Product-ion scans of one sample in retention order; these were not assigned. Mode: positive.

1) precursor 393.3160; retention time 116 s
strong (>30%): 268.187
medium (5-30%): 148.914 199.094 226.022 267.143 269.119 278.906 315.121 377.274 384.053

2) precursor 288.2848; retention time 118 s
strong (>30%): 157.116 197.959 227.090 242.016 265.990 268.873 270.012 271.134 274.741
medium (5-30%): 269.053

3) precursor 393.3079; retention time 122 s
strong (>30%): 268.172 269.145 374.066
medium (5-30%): 225.106 241.147 295.189 307.218 374.984 376.332 384.999

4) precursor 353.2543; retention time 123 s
strong (>30%): 165.007 211.959 264.013 292.003 310.678 316.935 331.838 333.107 334.112 335.115

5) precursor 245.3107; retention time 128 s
strong (>30%): 120.000 175.115 215.152 225.081
medium (5-30%): 146.116 159.081 173.134 217.080 217.215 229.178

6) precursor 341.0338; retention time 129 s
strong (>30%): 322.140 323.068
medium (5-30%): 205.108 265.187 284.158 296.022 307.868 310.139 317.907 323.981

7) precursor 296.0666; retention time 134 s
strong (>30%): 246.074 264.028 278.056
medium (5-30%): 167.053 176.991 249.081 264.916 276.906 278.336 279.048

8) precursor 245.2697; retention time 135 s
strong (>30%): 209.152 215.131 216.161 225.082
medium (5-30%): 120.092 185.180 187.219 201.037 226.172 227.036

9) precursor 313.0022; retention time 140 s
strong (>30%): 109.135 123.148 168.959 172.158 239.064 251.094 253.869 292.992 295.118 296.107

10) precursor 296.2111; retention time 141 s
strong (>30%): 264.037 277.142 278.066 279.102
medium (5-30%): 147.084 166.834 177.144 218.088 246.101 255.107

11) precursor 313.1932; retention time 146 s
strong (>30%): 133.102 145.024 193.098 211.140 255.063 255.987 271.067 295.216 296.139 297.144

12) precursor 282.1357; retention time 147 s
strong (>30%): 145.058 161.052 163.024 179.019 180.066 187.044 189.000 205.036 208.032 264.031

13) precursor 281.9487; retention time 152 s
strong (>30%): 145.059 163.083 179.001 187.080 191.031 202.058 204.999 208.104 247.151 264.074

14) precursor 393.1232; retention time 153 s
strong (>30%): 148.976 267.068 268.106 269.167 331.175
medium (5-30%): 166.965 249.048 251.049 283.167 374.035

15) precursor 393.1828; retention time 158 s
strong (>30%): 148.955 267.160 268.143 309.256 375.095
medium (5-30%): 251.144 253.106 269.150 291.171 374.012

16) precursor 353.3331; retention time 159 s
strong (>30%): 161.007 207.899 214.949 248.006 251.977 285.107 307.101 333.928 334.207 335.176

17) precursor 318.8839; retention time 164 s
strong (>30%): 215.059 230.071 272.123 273.875 286.950 299.066 299.273 300.924 302.019 303.209

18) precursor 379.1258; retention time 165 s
strong (>30%): 195.132 250.014 252.190 271.241 320.916 334.177 346.835 360.105 361.089
medium (5-30%): 365.774

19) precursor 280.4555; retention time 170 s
strong (>30%): 161.097 187.054 202.102 205.042 208.057
medium (5-30%): 159.146 177.067 179.083 220.042 248.024

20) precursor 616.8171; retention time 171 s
strong (>30%): 318.040 320.044 548.985
medium (5-30%): 253.987 270.982 272.047 302.058 319.107 321.070 598.906

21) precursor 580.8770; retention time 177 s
strong (>30%): 302.022
medium (5-30%): 272.041 303.032
weak (<5%): 247.866 550.023

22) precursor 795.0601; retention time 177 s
strong (>30%): 548.026
medium (5-30%): 502.071 520.088 530.003 546.052 548.993
weak (<5%): 478.009 491.007 530.985 547.028

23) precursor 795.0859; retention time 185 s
strong (>30%): 548.010
medium (5-30%): 502.023 520.073 530.016 531.025 546.016 548.995
weak (<5%): 503.045 504.958 547.064

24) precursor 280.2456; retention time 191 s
strong (>30%): 177.041 187.065 202.075 205.057 208.074
medium (5-30%): 161.071 176.102 178.039 179.059 248.032

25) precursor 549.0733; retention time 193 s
strong (>30%): 438.038 439.052 531.012
medium (5-30%): 269.034 439.989 505.017 519.946 521.012 529.978 531.912

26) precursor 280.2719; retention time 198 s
strong (>30%): 187.025 205.059 208.046
medium (5-30%): 161.026 163.067 177.035 178.081 179.026 202.043 248.014

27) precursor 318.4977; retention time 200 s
strong (>30%): 269.032 270.012 287.017
medium (5-30%): 213.019 215.031 243.984 258.085 272.039 285.975 301.042

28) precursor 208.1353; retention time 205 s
strong (>30%): 148.090 158.049 176.020
medium (5-30%): 118.103 134.053 150.190 161.092 162.941 178.131 188.061

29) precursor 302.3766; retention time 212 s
strong (>30%): 272.034
medium (5-30%): 227.003 228.013 254.036 270.030 271.020 273.030
weak (<5%): 255.013 266.157 283.069

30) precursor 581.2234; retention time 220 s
strong (>30%): 302.023 303.094
medium (5-30%): 272.063
weak (<5%): 228.069 254.005 304.089 406.991 518.921 544.288 564.145

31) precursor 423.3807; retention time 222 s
strong (>30%): 379.037 404.012 405.098
medium (5-30%): 357.053 358.869 368.054 376.041 403.158 405.401 406.112

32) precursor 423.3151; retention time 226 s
strong (>30%): 247.099 379.083 404.172 405.060
medium (5-30%): 317.141 335.136 363.177 386.052 405.972 406.187

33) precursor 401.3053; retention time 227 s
strong (>30%): 133.072 145.086 177.073 195.080 215.091 251.086 357.171 383.149
medium (5-30%): 189.070 295.018

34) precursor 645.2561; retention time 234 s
strong (>30%): 334.044
medium (5-30%): 253.993 271.025 272.053 302.024 335.044
weak (<5%): 273.025 312.801 314.071 333.045

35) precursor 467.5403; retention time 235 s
strong (>30%): 157.045 334.093 423.178 449.178
medium (5-30%): 272.027 302.087 335.038 430.932 448.170 450.118

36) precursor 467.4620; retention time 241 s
strong (>30%): 317.056 333.900 334.132 423.182
medium (5-30%): 157.041 353.984 361.111 448.950 449.254 451.171

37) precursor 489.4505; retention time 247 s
strong (>30%): 177.056 215.080 221.148 239.118 251.089 295.123 339.189 383.174 401.222 445.158

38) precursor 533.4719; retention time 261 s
strong (>30%): 177.065 179.130 239.082 283.140 383.167 445.210 489.190 514.160 515.085 516.146

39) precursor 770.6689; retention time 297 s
strong (>30%): 753.310
medium (5-30%): 473.169 671.084 754.303
weak (<5%): 460.946 472.220 474.155 475.209 672.035 673.034

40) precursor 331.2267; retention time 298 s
strong (>30%): 233.007 313.124
medium (5-30%): 190.981 233.963 289.054 312.129 314.082
weak (<5%): 227.101 257.059 321.053

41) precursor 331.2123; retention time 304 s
strong (>30%): 233.032 263.010 301.082 311.051 313.076
medium (5-30%): 257.067 287.118 289.055 297.070 314.093

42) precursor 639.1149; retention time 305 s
strong (>30%): 331.092 621.241
medium (5-30%): 299.088 332.082 522.025 595.322 620.229 622.234 623.072
weak (<5%): 343.048

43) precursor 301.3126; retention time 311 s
strong (>30%): 217.086 241.049 259.075 283.136
medium (5-30%): 223.044 240.051 255.067 258.125 265.093 281.004

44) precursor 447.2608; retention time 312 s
strong (>30%): 209.128 237.137 265.065 430.165
medium (5-30%): 210.177 234.217 238.064 429.167 431.164
weak (<5%): 411.102

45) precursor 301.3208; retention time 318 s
strong (>30%): 217.035 239.044 241.111 259.108 281.160 283.046
medium (5-30%): 240.147 253.134 255.171 284.107

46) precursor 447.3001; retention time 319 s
strong (>30%): 237.117 429.150
medium (5-30%): 209.155 210.125 238.130 265.071 411.061 428.134 430.156 431.138

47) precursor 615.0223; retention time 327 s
strong (>30%): 319.032
medium (5-30%): 286.986 320.039
weak (<5%): 287.946 301.047 463.075 596.060

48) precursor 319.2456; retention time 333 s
strong (>30%): 257.070 286.978 299.109
medium (5-30%): 213.045 259.057 275.074 281.087 289.154 300.124 301.097

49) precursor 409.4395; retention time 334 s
strong (>30%): 309.050 337.085 351.054 391.072
medium (5-30%): 291.083 352.092 390.075 392.100 393.123 394.056

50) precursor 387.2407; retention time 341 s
strong (>30%): 369.129
medium (5-30%): 269.136 285.167 287.103 309.144 327.100 329.092 351.121 367.132 370.118

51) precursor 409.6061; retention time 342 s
strong (>30%): 309.053 391.092
medium (5-30%): 260.114 271.160 310.040 323.092 337.109 351.105 392.140 394.159

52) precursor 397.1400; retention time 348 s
strong (>30%): 255.103 273.110 315.122 335.081 351.110 369.182 377.132 378.132 379.139
medium (5-30%): 349.130

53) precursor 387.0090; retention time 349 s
strong (>30%): 369.120
medium (5-30%): 151.103 287.082 309.115 327.122 329.054 345.076 351.120 367.114 370.131

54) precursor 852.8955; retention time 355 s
strong (>30%): 706.429 707.373
medium (5-30%): 398.317 708.409
weak (<5%): 380.409 399.315 560.352 561.340

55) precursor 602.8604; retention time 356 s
strong (>30%): 311.083 313.059
medium (5-30%): 312.056 314.080
weak (<5%): 284.961 353.038 361.991 469.022 539.172 585.154

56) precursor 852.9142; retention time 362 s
strong (>30%): 423.169 451.133 706.409
medium (5-30%): 398.334 405.158 424.198 449.133 452.122 453.115 707.413

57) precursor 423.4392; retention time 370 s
strong (>30%): 405.148
medium (5-30%): 285.089 311.036 332.191 335.125 363.162 387.121 393.101 406.171 407.153

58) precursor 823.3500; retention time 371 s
strong (>30%): 390.166 391.124 419.140 423.180 425.149 453.195 803.255 804.145
medium (5-30%): 409.180 435.089

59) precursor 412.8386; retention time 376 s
strong (>30%): 369.110 393.137 395.131
medium (5-30%): 227.166 297.108 351.095 353.108 375.133 377.093 394.136

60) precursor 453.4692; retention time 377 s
strong (>30%): 313.096 355.105 435.122 437.119
medium (5-30%): 285.117 337.067 359.173 377.155 434.185 436.164

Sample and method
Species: Fungi
Acquired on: amaZon X
Preparation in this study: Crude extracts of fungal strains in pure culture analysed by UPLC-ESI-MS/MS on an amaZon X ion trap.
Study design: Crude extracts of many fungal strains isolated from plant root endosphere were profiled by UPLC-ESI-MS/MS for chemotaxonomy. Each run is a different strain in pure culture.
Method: UPLC-ESI-MS/MS, amaZon X
Setting: root endosphere isolate
Material: crude extract of pure fungal culture
Dataset: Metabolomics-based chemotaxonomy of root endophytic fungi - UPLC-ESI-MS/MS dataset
